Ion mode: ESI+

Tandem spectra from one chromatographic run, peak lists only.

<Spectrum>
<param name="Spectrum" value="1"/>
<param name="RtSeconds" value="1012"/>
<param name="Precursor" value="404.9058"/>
<mz>195.1162 196.1295 199.1726 200.9534 200.9692 201.0175 216.9184 223.0347 224.0669 225.0437 225.0484 236.9058 241.8700 248.9151 254.8991 260.9171 267.1028 268.1170 269.9650 270.9468 301.1155 308.9408 311.0376 311.2861 315.1602 360.3299 361.8831 368.3121</mz>
<intensity>428 159 124 1000 264 159 139 144 134 259 388 149 174 124 119 129 134 119 179 119 124 149 134 164 124 129 154 134</intensity>
</Spectrum>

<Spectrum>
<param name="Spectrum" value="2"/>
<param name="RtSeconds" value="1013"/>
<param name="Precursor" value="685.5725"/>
<mz>218.9218 225.0527 226.9530 242.9247 247.0334 263.2553 267.0942 315.0325 332.9155 333.0216 361.0277 362.9239 372.9537 384.3860 385.3714 414.9438 424.8970 430.8964 430.9197 444.9717 480.9806 522.0969 530.9523 542.7455 565.0004 637.9657 656.1353 683.5751</mz>
<intensity>234 526 1000 109 99 72 120 74 103 78 143 194 78 74 215 70 72 105 284 74 95 116 88 86 133 70 107 244</intensity>
</Spectrum>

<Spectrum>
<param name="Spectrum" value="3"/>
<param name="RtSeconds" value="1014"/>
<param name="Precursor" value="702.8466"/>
<mz>200.9502 225.0522 225.0716 226.0534 226.9520 227.9552 242.9248 265.0567 268.9044 293.0246 294.9441 295.9515 357.0220 361.0262 362.0295 362.9275 369.0130 383.0079 385.9379 420.8815 429.0171 430.9144 430.9463 431.9150 498.9017 564.9918 566.8920 566.9114</mz>
<intensity>46 269 47 48 1000 72 38 38 56 62 55 39 45 68 44 337 44 49 38 44 46 519 116 62 180 53 73 41</intensity>
</Spectrum>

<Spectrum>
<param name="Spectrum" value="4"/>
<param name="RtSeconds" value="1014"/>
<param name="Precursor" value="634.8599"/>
<mz>225.0518 226.9512 226.9784 227.0041 227.9548 242.9222 247.0361 268.1094 278.8961 288.9216 294.9196 294.9339 353.0406 361.0043 361.0265 361.0552 362.9272 363.9251 398.8249 413.2640 426.7938 429.0251 430.9102 430.9308 430.9738 457.8936 498.9023 499.9045</mz>
<intensity>339 1000 51 50 87 49 58 48 50 98 57 89 58 59 160 53 969 90 82 70 49 80 668 206 62 76 205 55</intensity>
</Spectrum>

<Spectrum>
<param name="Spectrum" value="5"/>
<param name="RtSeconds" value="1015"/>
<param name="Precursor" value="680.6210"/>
<mz>198.9570 200.9627 203.1791 216.9274 219.2097 225.0568 226.9521 229.1982 242.9294 243.2094 257.2259 263.2371 273.2573 281.2543 299.2751 301.2897 315.3070 362.9238 381.3549 383.3683 383.4032 383.4421 384.3706 385.3730 439.2012 663.4475 663.5970 664.6159</mz>
<intensity>25 28 58 24 29 36 85 28 29 35 28 74 29 28 27 108 39 54 49 1000 90 56 348 43 35 55 51 51</intensity>
</Spectrum>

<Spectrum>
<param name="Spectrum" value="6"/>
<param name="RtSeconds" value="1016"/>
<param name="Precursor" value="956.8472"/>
<mz>200.9480 218.9214 226.9508 227.9517 242.9234 245.2313 263.2339 263.2590 267.9184 294.9398 296.8684 323.3339 337.2701 352.8959 362.9310 397.3666 430.9074 446.9132 554.8989 599.5035 600.5121 601.5142 659.5979 659.6542 660.5905 660.6085 661.6005 939.8481</mz>
<intensity>58 51 821 187 73 59 95 60 49 48 56 57 70 53 71 50 96 51 48 685 266 75 1000 95 248 194 148 61</intensity>
</Spectrum>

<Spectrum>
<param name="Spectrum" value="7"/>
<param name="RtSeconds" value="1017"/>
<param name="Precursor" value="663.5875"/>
<mz>198.9550 200.9469 201.9583 225.0550 226.0564 226.8745 226.9532 242.9282 277.2116 281.2449 282.9901 294.9228 294.9450 307.0319 327.0233 336.9245 361.0291 362.9352 381.3519 383.3621 392.9403 411.8811 420.8879 430.9104 439.1960 460.9225 529.8238 592.9024</mz>
<intensity>151 85 103 496 101 70 1000 81 70 76 97 95 70 83 92 147 131 97 74 77 72 67 94 104 86 76 67 99</intensity>
</Spectrum>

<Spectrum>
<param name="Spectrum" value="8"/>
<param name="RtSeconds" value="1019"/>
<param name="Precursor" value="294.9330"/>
<mz>203.0628 203.0735 203.1021 207.1118 213.9392 216.8666 219.8365 220.0272 221.1276 225.0523 226.0433 226.0520 226.0649 226.9525 227.0511 238.9081 239.1281 243.2170 247.0565 250.1072 254.2397 261.1817 262.1648 266.0756 278.0634 293.1128 293.2150 293.3042</mz>
<intensity>253 354 68 54 86 57 83 101 57 1000 125 128 95 411 65 65 65 71 77 71 57 83 65 89 98 86 89 107</intensity>
</Spectrum>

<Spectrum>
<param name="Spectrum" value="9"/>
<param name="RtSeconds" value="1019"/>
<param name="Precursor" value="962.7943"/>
<mz>216.9229 225.0568 226.9513 226.9750 227.9500 241.0242 267.9307 294.9406 352.8949 361.0188 362.9274 398.9010 430.8912 430.9215 540.8843 566.8734 601.5102 602.5293 621.4788 622.4599 622.4854 634.8392 659.5911 660.5956 661.6064 681.5797 682.5773 936.8539</mz>
<intensity>108 76 1000 131 110 88 53 100 52 63 152 76 55 188 50 52 64 52 84 61 144 63 117 127 139 219 99 56</intensity>
</Spectrum>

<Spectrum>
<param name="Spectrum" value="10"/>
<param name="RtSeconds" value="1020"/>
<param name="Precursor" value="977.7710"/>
<mz>198.9558 216.9214 225.0461 226.9524 227.9502 242.9306 253.9433 270.9897 308.8889 362.9306 377.3300 379.3296 386.9277 398.8262 420.8915 430.9253 516.8878 544.7401 592.9055 644.0039 702.8524 716.9699 761.8271 812.8497 884.0267 955.7678 967.0405 974.9302</mz>
<intensity>45 63 79 1000 47 85 44 44 35 118 35 37 33 36 31 108 30 38 36 31 38 34 40 35 35 31 31 31</intensity>
</Spectrum>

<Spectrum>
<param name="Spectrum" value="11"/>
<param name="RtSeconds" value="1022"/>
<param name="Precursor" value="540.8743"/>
<mz>198.9561 200.9523 201.9525 220.9454 225.0530 226.0520 226.9492 247.0519 265.0428 267.1067 268.9392 270.9734 327.2001 327.2262 328.8445 330.8192 330.8373 335.0288 335.0355 336.9283 337.9321 362.9245 379.0216 404.9248 449.7940 469.7978 479.8107 481.8237</mz>
<intensity>129 578 69 65 196 86 566 68 109 103 60 71 127 69 94 69 94 132 124 1000 80 144 68 127 91 95 57 79</intensity>
</Spectrum>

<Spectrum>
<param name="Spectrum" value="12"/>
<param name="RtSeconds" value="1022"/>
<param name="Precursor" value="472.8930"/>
<mz>200.9553 200.9731 208.8855 223.0804 225.0523 226.9501 235.8679 246.9386 258.8984 259.9092 265.0528 267.9366 268.9423 288.9214 294.9213 294.9344 307.0012 310.9378 319.9531 336.9227 336.9640 379.0268 389.0824 404.8531 407.0205 413.2715 430.9103 471.3206</mz>
<intensity>1000 128 125 90 345 652 87 79 82 84 79 87 101 207 182 209 87 136 84 345 114 82 82 122 117 166 128 101</intensity>
</Spectrum>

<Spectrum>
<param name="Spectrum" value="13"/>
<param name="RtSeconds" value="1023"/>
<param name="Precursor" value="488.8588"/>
<mz>198.8875 200.9524 200.9667 214.8918 216.9236 216.9378 225.0533 226.9521 233.8808 256.9709 263.9300 266.1380 267.1404 284.9129 288.9239 288.9424 312.0292 327.0149 330.8184 336.9283 352.8853 352.9237 355.8248 374.8926 394.9964 421.0215 436.9594 471.7992</mz>
<intensity>88 234 153 91 472 134 88 1000 88 88 88 88 103 91 175 97 122 316 91 169 137 91 112 91 100 94 94 94</intensity>
</Spectrum>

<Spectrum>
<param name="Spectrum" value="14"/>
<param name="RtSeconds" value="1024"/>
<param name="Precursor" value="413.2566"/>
<mz>195.1232 203.1566 206.9664 209.9723 209.9944 210.9160 210.9738 216.9229 225.0525 226.9495 227.0876 231.0823 231.1358 243.9972 251.0159 271.1547 279.1084 288.9215 301.1634 325.1850 327.0150 344.8882 345.0778 347.1014 353.3091 364.9882 386.9957 387.9856</mz>
<intensity>188 182 182 159 212 176 165 153 1000 765 312 176 159 241 153 318 194 171 206 182 212 265 676 159 188 159 188 312</intensity>
</Spectrum>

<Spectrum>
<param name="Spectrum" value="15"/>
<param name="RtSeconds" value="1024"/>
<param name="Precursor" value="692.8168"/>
<mz>216.9222 218.9211 225.0529 226.9508 249.0678 258.9001 258.9883 272.9487 288.9218 327.0220 333.0275 345.0628 352.8977 356.8962 361.0310 362.9272 420.8901 430.9099 430.9311 446.8860 470.9049 486.9178 488.8587 488.8911 542.6915 550.9121 564.9719 634.8675</mz>
<intensity>321 122 414 1000 90 83 114 95 127 102 80 90 120 115 100 180 199 291 172 87 115 102 187 147 78 85 105 112</intensity>
</Spectrum>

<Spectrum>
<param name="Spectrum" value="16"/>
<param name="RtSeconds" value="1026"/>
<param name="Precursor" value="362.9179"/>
<mz>198.9545 208.8801 208.8912 216.8733 217.0221 221.8794 221.9000 222.8587 225.0514 226.9512 226.9934 227.0495 250.8679 251.2123 262.9064 266.2130 284.8948 292.9110 297.1205 303.1804 329.1694 332.2929 334.0281 336.9384 336.9890 360.3851 361.2079 361.2283</mz>
<intensity>65 68 59 68 79 82 71 71 664 1000 79 147 65 90 76 68 68 79 79 93 76 68 79 141 73 62 79 79</intensity>
</Spectrum>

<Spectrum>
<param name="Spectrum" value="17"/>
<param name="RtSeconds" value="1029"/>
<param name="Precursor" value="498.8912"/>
<mz>225.0528 226.0520 226.9519 227.9548 227.9696 293.0403 294.9364 294.9529 361.0246 361.0540 362.0295 362.9272 362.9555 362.9594</mz>
<intensity>167 49 1000 33 27 74 39 28 70 36 25 101 22 24</intensity>
</Spectrum>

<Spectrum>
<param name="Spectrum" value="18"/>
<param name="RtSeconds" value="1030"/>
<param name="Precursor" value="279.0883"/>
<mz>195.9966 197.0761 199.0322 201.0471 201.0753 202.0526 203.0017 205.0067 205.0286 205.1119 210.9761 216.0873 218.7620 219.0584 219.0731 219.1154 220.0611 221.1618 221.1891 226.0856 227.0511 232.9827 233.0061 245.1786 250.1798 251.2390 261.2213 277.1095</mz>
<intensity>81 125 92 1000 480 286 176 128 136 99 99 106 81 1000 187 95 176 106 99 121 132 117 88 95 84 99 73 121</intensity>
</Spectrum>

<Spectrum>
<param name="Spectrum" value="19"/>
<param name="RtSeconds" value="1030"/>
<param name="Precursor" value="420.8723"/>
<mz>216.0670 216.9210 216.9362 216.9460 218.9274 220.9318 226.9500 226.9625 226.9680 227.0557 243.0953 243.1168 274.8970 284.0376 284.9206 285.0137 288.9256 292.9844 293.1810 294.9135 304.9532 322.9552 332.9323 363.1992 365.1345 394.9927 419.2206 419.2582</mz>
<intensity>95 1000 185 141 110 120 661 281 210 137 66 85 78 100 73 85 81 73 81 76 102 139 85 102 73 78 68 81</intensity>
</Spectrum>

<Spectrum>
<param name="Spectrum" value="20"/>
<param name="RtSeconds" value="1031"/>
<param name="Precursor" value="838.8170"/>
<mz>200.9534 216.9162 218.9182 225.0564 226.9518 227.9555 242.9272 265.9246 288.9189 293.0383 294.9391 361.0249 362.9260 362.9427 393.9499 430.9192 432.9751 451.0112 466.8308 498.8994 502.9553 522.8333 566.8887 566.9321 634.8713 702.8537 703.8528 770.8310</mz>
<intensity>42 34 61 51 1000 61 32 42 58 33 67 97 167 44 33 139 32 32 40 32 35 37 143 46 120 100 36 36</intensity>
</Spectrum>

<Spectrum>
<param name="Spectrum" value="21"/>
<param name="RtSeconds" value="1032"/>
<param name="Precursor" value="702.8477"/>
<mz>210.9796 216.9224 218.9158 224.9415 225.0536 226.9520 227.9551 242.9253 306.8940 312.9948 331.9154 353.0271 361.0304 362.9236 362.9453 362.9535 362.9848 363.9291 378.9066 420.8861 430.9153 430.9408 431.9212 444.8989 498.9019 566.8871 567.8643 634.8802</mz>
<intensity>35 69 41 47 166 1000 67 59 30 35 33 31 137 240 46 34 31 31 37 44 536 99 70 38 182 96 41 37</intensity>
</Spectrum>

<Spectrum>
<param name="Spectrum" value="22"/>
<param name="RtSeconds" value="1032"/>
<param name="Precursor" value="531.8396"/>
<mz>200.9545 218.9183 225.0528 226.0556 226.8896 226.9521 242.9235 251.8654 262.9213 268.1020 329.2162 336.8056 336.9236 337.8130 347.2213 361.0233 362.9080 362.9222 362.9341 362.9511 398.8201 398.8362 453.7785 467.8436 488.8111 489.8021 515.4217 516.4143</mz>
<intensity>129 104 1000 116 127 979 113 104 111 141 177 265 136 102 104 424 170 302 288 109 111 107 109 152 129 347 102 113</intensity>
</Spectrum>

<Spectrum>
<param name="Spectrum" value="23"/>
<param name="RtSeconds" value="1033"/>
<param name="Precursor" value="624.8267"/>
<mz>200.9521 216.9214 218.9196 220.9274 225.0525 226.0548 226.9520 226.9663 229.0085 247.0366 257.2482 288.9235 336.9311 348.9850 352.8951 352.9218 352.9453 354.8955 362.9235 404.9176 420.8928 420.9179 420.9330 422.8823 430.9125 488.8643 569.3772 617.8924</mz>
<intensity>120 197 102 70 289 81 1000 243 83 162 143 160 76 93 303 74 139 116 234 102 322 107 88 102 134 109 121 85</intensity>
</Spectrum>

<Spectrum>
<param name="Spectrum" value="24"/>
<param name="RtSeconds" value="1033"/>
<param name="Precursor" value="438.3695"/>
<mz>216.9228 216.9308 217.1169 220.1794 226.9634 230.1827 232.8963 232.9076 239.1476 240.1495 240.1993 245.1115 258.8885 260.9987 264.8560 288.1441 288.9268 300.8964 301.2094 343.9316 345.8904 368.8706 371.1573 371.1720 374.9993 393.0268 394.9349 418.2923</mz>
<intensity>92 130 89 89 101 98 133 115 1000 115 104 86 89 104 92 92 95 142 299 115 98 89 145 121 101 86 86 118</intensity>
</Spectrum>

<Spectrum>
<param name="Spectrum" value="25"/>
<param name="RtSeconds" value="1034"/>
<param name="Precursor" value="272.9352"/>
<mz>197.0954 200.9133 201.1443 201.9192 202.9974 203.1130 204.9497 205.0746 205.1250 208.2081 211.1317 213.0445 219.2128 220.9274 224.1013 225.0502 225.0801 227.0499 227.1526 228.0764 228.9395 229.1619 231.0428 240.1922 244.0987 247.9187</mz>
<intensity>207 178 141 304 163 207 141 207 133 156 215 222 148 230 133 1000 400 430 230 96 200 222 267 170 244 156</intensity>
</Spectrum>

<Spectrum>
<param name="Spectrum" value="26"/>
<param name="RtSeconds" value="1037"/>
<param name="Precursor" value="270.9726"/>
<mz>197.1191 199.1121 203.0802 224.2503 225.0475 225.0570 225.0763 225.1245 226.0465 229.0785 236.1736 237.2429 238.1539 238.2200 241.0874 249.9426 254.2494 259.7439 269.1884</mz>
<intensity>280 174 364 242 939 1000 212 151 402 220 68 197 212 258 212 83 174 76 348</intensity>
</Spectrum>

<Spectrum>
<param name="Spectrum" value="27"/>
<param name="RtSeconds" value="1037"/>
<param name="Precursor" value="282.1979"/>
<mz>200.0420 201.0392 201.0500 203.0759 205.0176 205.1974 213.0110 213.1093 215.9051 216.9252 220.0579 221.0480 221.0844 225.0652 226.0603 226.1018 233.9066 240.1709 244.0987 247.1624 250.1024 250.1808 251.1905 264.1440 265.2522 279.0930 280.0959 280.1502</mz>
<intensity>111 132 74 147 116 111 121 132 158 253 400 100 137 421 105 153 89 142 116 142 200 568 121 132 126 111 1000 247</intensity>
</Spectrum>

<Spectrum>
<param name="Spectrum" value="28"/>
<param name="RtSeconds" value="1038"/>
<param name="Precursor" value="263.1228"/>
<mz>197.0181 203.0704 203.1130 203.2024 204.0717 204.0871 205.0593 205.0702 206.7572 216.0805 216.0918 217.9929 221.0753 221.0867 228.0764 228.8770 231.0405 232.0421 233.0458 244.7569 245.0587 245.0803 245.1115 248.1791 249.0480</mz>
<intensity>200 1000 91 95 502 131 87 87 47 84 105 120 91 95 76 44 87 76 91 69 113 105 131 58 87</intensity>
</Spectrum>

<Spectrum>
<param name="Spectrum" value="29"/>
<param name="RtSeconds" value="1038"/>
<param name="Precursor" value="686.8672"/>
<mz>198.9523 200.9500 210.9818 225.0537 226.9518 232.9169 247.0408 252.9694 288.9229 307.0013 320.8189 340.9290 346.9489 352.8955 361.0203 362.9177 409.0443 414.9504 416.8698 430.9127 430.9357 482.9245 485.0312 490.9066 550.9115 554.8898 571.0275 657.1516</mz>
<intensity>55 115 78 229 1000 45 62 63 72 59 45 44 53 50 54 97 57 67 61 135 61 72 48 52 58 71 55 86</intensity>
</Spectrum>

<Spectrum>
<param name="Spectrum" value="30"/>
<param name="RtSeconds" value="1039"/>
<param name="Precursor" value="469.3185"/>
<mz>196.1338 197.0159 198.9557 200.9480 200.9557 203.0497 214.8851 225.0555 226.9646 245.1189 245.1435 245.1528 262.9263 279.8019 283.1754 283.2127 284.1795 291.8584 294.9161 294.9292 331.0913 335.0366 355.0089 376.9138 397.2473 409.1766 435.7954 446.8383</mz>
<intensity>99 96 154 157 250 106 99 388 263 1000 231 147 99 103 356 147 115 176 122 103 99 138 103 103 109 115 122 99</intensity>
</Spectrum>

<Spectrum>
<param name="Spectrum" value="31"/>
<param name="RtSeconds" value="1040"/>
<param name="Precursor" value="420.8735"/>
<mz>216.9206 217.0434 218.0314 218.9218 220.9365 225.0521 226.9527 227.0488 227.9562 239.1447 239.1566 243.0762 245.1175 245.1498 245.1618 247.1480 247.9307 284.9594 284.9930 300.8766 322.9116 326.0026 327.0147 345.0454 351.0799 354.2478 355.3435 418.3121</mz>
<intensity>1000 112 99 169 96 342 1000 109 89 134 220 89 335 93 86 93 93 96 105 86 99 93 156 86 89 109 115 109</intensity>
</Spectrum>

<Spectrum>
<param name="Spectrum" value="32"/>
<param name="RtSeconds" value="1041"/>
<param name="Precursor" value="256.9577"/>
<mz>195.1254 197.1255 200.1438 208.1816 209.1546 225.0419 227.0695 240.1115 241.1207 241.2182 241.2348 244.9581 251.7294 255.1240</mz>
<intensity>750 750 813 594 500 1000 563 781 312 813 843 406 437 843</intensity>
</Spectrum>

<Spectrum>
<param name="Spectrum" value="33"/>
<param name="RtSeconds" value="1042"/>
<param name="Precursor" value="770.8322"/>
<mz>200.9535 216.9229 225.0497 226.9514 267.1004 272.9715 294.9392 361.0403 362.0321 362.9060 362.9223 414.9799 430.9113 430.9368 430.9541 430.9855 431.9133 431.9503 450.9704 454.9385 457.1802 487.8876 496.9914 498.9051 566.8931 567.9002 702.8608 724.0732</mz>
<intensity>57 31 112 1000 28 42 48 40 42 52 157 51 281 29 47 60 31 35 26 29 28 32 27 145 60 27 29 26</intensity>
</Spectrum>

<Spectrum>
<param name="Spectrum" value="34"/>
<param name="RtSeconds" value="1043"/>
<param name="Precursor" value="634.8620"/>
<mz>203.0715 216.9237 225.0537 226.9517 226.9720 227.9653 247.0416 288.9272 320.9558 361.0147 361.0291 361.0771 362.0343 362.9269 363.0251 363.9285 377.8744 415.9032 429.0249 430.8867 430.9160 430.9462 431.9307 449.8172 498.8936 498.9560 516.8765 543.2722</mz>
<intensity>45 108 312 1000 118 48 53 79 52 49 148 50 125 813 45 57 49 47 60 61 679 96 57 47 129 59 48 45</intensity>
</Spectrum>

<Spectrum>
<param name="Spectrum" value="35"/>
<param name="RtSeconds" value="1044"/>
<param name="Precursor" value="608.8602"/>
<mz>198.9617 200.9539 216.9193 225.0540 226.9511 247.0385 253.9444 257.2536 281.8940 284.9119 294.9143 294.9371 303.8723 307.9721 311.0377 336.9258 357.1399 361.0189 361.0351 362.9333 403.0760 404.9122 407.0258 430.9139 443.0226 472.8975 565.0880 606.5625</mz>
<intensity>73 367 104 236 1000 69 94 73 88 62 79 97 80 68 104 666 74 76 104 134 76 378 63 65 68 127 83 73</intensity>
</Spectrum>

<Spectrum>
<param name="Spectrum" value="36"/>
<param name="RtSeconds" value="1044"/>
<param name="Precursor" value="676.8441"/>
<mz>200.9518 210.9766 220.9307 220.9358 220.9412 225.0546 226.9519 256.9665 293.0775 333.9318 336.9227 361.0264 362.9251 379.0239 404.9109 408.9211 420.8855 430.8849 430.9176 431.9307 472.8944 472.9117 472.9373 486.9056 496.9863 540.8907 551.3271 566.8873</mz>
<intensity>1000 146 177 337 228 364 983 184 201 160 282 241 415 228 517 153 208 163 357 143 401 292 146 139 194 442 139 275</intensity>
</Spectrum>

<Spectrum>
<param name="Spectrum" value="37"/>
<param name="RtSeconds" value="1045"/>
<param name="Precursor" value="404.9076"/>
<mz>195.1040 195.1222 200.9537 200.9745 202.8687 202.9502 202.9952 208.8846 210.0965 220.9319 220.9660 226.9532 232.9547 267.0428 267.1004 270.9519 287.8583 288.9275 305.1427 319.7943 320.0079 323.2528 329.0535 332.3069 347.9833 360.3286 379.0260 403.2265</mz>
<intensity>81 140 1000 215 96 176 90 84 81 90 104 251 99 84 110 84 84 146 99 93 87 87 96 96 84 116 152 107</intensity>
</Spectrum>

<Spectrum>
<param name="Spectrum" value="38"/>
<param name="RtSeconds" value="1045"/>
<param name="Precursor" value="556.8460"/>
<mz>200.9492 200.9583 216.9243 216.9725 225.0522 226.0553 226.9514 226.9854 232.9057 284.9089 284.9301 284.9581 284.9930 293.0483 336.8071 336.9223 352.8997 361.0289 362.9265 363.0401 363.7935 371.2290 372.2404 420.8928 430.9177 487.8169 496.8242 498.8876</mz>
<intensity>67 110 239 84 285 128 1000 136 70 82 73 103 104 63 69 87 313 190 100 70 70 202 79 70 70 69 66 70</intensity>
</Spectrum>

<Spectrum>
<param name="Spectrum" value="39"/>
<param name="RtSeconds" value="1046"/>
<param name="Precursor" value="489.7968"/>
<mz>208.1308 216.9256 217.9274 225.0051 225.0514 226.0529 226.9488 226.9849 227.0038 267.0278 270.9796 273.0701 284.9191 284.9572 287.0641 288.9238 293.0437 304.8172 309.0619 352.0644 352.8995 373.9330 376.9977 448.9344 453.3303 462.8809 471.7900 471.8226</mz>
<intensity>77 628 151 85 344 203 1000 108 82 77 79 87 113 205 92 367 144 77 87 79 269 167 100 82 79 79 138 82</intensity>
</Spectrum>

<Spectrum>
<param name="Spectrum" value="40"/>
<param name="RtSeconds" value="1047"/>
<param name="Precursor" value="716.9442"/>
<mz>200.9537 225.0487 225.1705 226.0507 226.9522 242.9240 249.9136 260.8825 274.9706 293.0395 309.0250 330.8992 335.0359 353.2862 357.0047 361.0292 362.9266 377.0297 420.8834 430.9138 452.8155 456.9422 464.9746 484.8627 514.8901 604.2877 650.8593 651.8645</mz>
<intensity>123 72 35 41 1000 85 34 34 36 46 44 34 48 37 36 88 138 34 45 121 35 63 49 39 41 36 41 69</intensity>
</Spectrum>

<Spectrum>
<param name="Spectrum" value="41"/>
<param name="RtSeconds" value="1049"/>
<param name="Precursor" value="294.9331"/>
<mz>203.0730 208.8779 214.9300 217.9839 221.0958 221.1322 225.0527 226.0557 226.9520 226.9639 226.9819 226.9934 227.0811 227.1803 230.9893 233.0038 236.1243 236.9200 239.1329 244.0964 245.9798 251.1275 253.8932 261.1224 266.0956 267.2455 277.1809 293.1522</mz>
<intensity>324 60 83 76 63 73 1000 89 470 216 79 67 86 54 86 79 98 60 54 73 70 57 73 70 76 102 70 73</intensity>
</Spectrum>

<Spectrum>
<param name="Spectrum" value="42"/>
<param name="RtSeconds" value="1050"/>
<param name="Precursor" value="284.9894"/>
<mz>199.1488 199.8277 211.0717 211.1651 212.9328 216.9207 217.2003 217.9726 218.0472 223.1582 223.1994 224.1976 225.0506 231.2104 240.2302 243.1144 245.0683 245.1202 250.1774 269.1683 271.1056</mz>
<intensity>210 210 323 436 194 403 500 436 307 274 403 323 1000 242 581 339 452 629 403 403 194</intensity>
</Spectrum>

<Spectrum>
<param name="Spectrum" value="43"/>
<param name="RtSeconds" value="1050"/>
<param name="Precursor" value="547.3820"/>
<mz>211.0287 225.0565 226.9532 226.9624 247.0399 264.9556 272.9411 305.1389 305.1752 306.1444 307.0026 307.1326 310.9459 323.1436 323.1711 324.1010 330.8197 336.8012 342.8753 362.0330 366.1489 381.8049 398.8379 414.8703 430.9151 467.8376 489.8132 522.0587</mz>
<intensity>115 182 374 321 65 59 63 1000 69 361 94 64 62 175 65 66 54 86 68 55 64 59 119 57 59 55 185 56</intensity>
</Spectrum>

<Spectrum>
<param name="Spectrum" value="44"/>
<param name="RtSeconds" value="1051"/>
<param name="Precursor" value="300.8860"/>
<mz>195.9774 196.0781 196.1338 197.9840 199.0020 218.2032 219.9841 225.0901 234.8886 239.1613 244.0964 245.1196 245.2049 245.2505 246.0831 246.9363 247.2322 259.1423 260.3018 267.2205 282.2757 284.2905 284.3499</mz>
<intensity>133 97 117 143 138 138 133 51 128 128 117 1000 87 92 56 107 138 66 56 179 133 122 61</intensity>
</Spectrum>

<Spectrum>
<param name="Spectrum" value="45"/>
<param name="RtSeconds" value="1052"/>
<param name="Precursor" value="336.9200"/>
<mz>197.8893 200.9502 200.9739 212.1985 220.1340 225.0585 225.0763 225.0947 234.8417 245.1137 245.1211 246.1251 246.1557 251.0911 254.8820 261.1273 266.1431 267.1104 267.1529 268.0494 269.1508 279.0905 287.1420 293.0421 301.1767 319.1021 321.3099 321.3264</mz>
<intensity>171 393 364 171 193 1000 171 186 171 943 743 443 271 243 171 186 214 179 271 207 229 207 221 171 186 171 207 171</intensity>
</Spectrum>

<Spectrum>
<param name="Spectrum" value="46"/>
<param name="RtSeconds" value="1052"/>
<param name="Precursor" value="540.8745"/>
<mz>200.9513 200.9716 216.9220 225.0419 225.0558 226.9521 243.2266 247.0359 265.0463 270.9823 282.2825 282.9976 306.8980 327.1990 335.0263 336.8598 336.9257 336.9562 353.9182 361.0259 361.0406 362.9095 379.0271 404.8452 404.9136 420.8269 430.9070 469.8160</mz>
<intensity>462 119 72 67 370 617 62 64 51 136 54 80 55 298 62 52 1000 118 55 102 73 70 73 64 157 52 70 52</intensity>
</Spectrum>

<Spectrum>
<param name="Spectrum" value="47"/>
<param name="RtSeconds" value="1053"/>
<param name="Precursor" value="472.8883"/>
<mz>198.9622 200.9523 208.8802 215.8826 216.9236 216.9342 226.9545 244.9150 267.1029 268.9499 268.9825 269.7941 293.9469 294.9109 294.9226 298.9837 300.9350 304.9529 308.8036 325.2099 333.1418 335.0921 336.9265 361.0334 398.0074 405.0655 407.0243 470.3341</mz>
<intensity>89 1000 54 54 65 57 597 59 89 54 55 52 52 135 72 63 57 52 55 52 55 54 296 98 63 61 57 122</intensity>
</Spectrum>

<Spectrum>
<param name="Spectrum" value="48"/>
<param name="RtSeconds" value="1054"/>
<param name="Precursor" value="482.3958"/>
<mz>195.1220 216.9004 225.0544 226.9488 236.8765 237.0119 252.9934 278.8732 280.8977 283.1576 283.1742 283.2153 284.1827 293.0421 293.8235 303.8026 345.0760 348.8520 359.9871 361.0320 362.9241 367.0530 387.9962 404.9023 405.1909 405.9996 435.0480 465.3693</mz>
<intensity>214 130 454 1000 214 134 130 130 193 231 504 130 139 139 130 181 273 130 164 130 227 151 147 214 160 134 139 223</intensity>
</Spectrum>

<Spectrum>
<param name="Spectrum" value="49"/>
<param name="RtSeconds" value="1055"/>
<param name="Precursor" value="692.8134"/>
<mz>198.9580 200.9626 216.9208 218.9233 225.0547 226.0572 226.9515 226.9716 227.9498 242.9242 265.0455 267.9256 295.9445 308.8844 327.0187 352.8921 353.0339 361.0246 362.9221 412.9731 416.9603 420.8797 430.9175 475.0377 486.9154 487.9722 488.8786 498.9070</mz>
<intensity>57 139 248 73 312 103 1000 118 108 102 117 50 66 51 152 54 71 60 69 62 66 229 128 67 108 51 101 54</intensity>
</Spectrum>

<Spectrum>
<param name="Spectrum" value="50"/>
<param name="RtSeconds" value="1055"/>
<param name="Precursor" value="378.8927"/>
<mz>195.8767 198.8939 204.0741 208.8823 218.8776 226.8943 226.9480 232.0766 233.1908 234.8827 236.8801 242.9307 244.9140 245.1498 246.9796 252.9039 252.9453 252.9745 254.8859 259.9561 265.9184 267.0904 267.1089 277.9001 295.9212 321.1974 323.9550 337.9741</mz>
<intensity>147 228 178 396 279 1000 254 167 142 239 371 142 259 157 157 157 178 157 427 173 142 152 508 162 239 178 162 350</intensity>
</Spectrum>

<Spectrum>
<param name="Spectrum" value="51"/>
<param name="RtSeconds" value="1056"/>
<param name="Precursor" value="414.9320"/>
<mz>198.9502 202.8796 209.1856 210.9762 213.1160 213.1272 220.9443 225.0491 226.9502 226.9679 230.8893 232.9103 255.1778 269.0177 293.0395 301.1435 315.1467 317.9410 321.1042 326.1353 344.3548 347.0730 351.2520 368.0537 373.9389 387.9881 412.2883 413.2666</mz>
<intensity>99 93 96 311 113 89 235 172 1000 172 109 139 93 96 113 162 93 99 106 109 122 109 139 93 103 543 99 152</intensity>
</Spectrum>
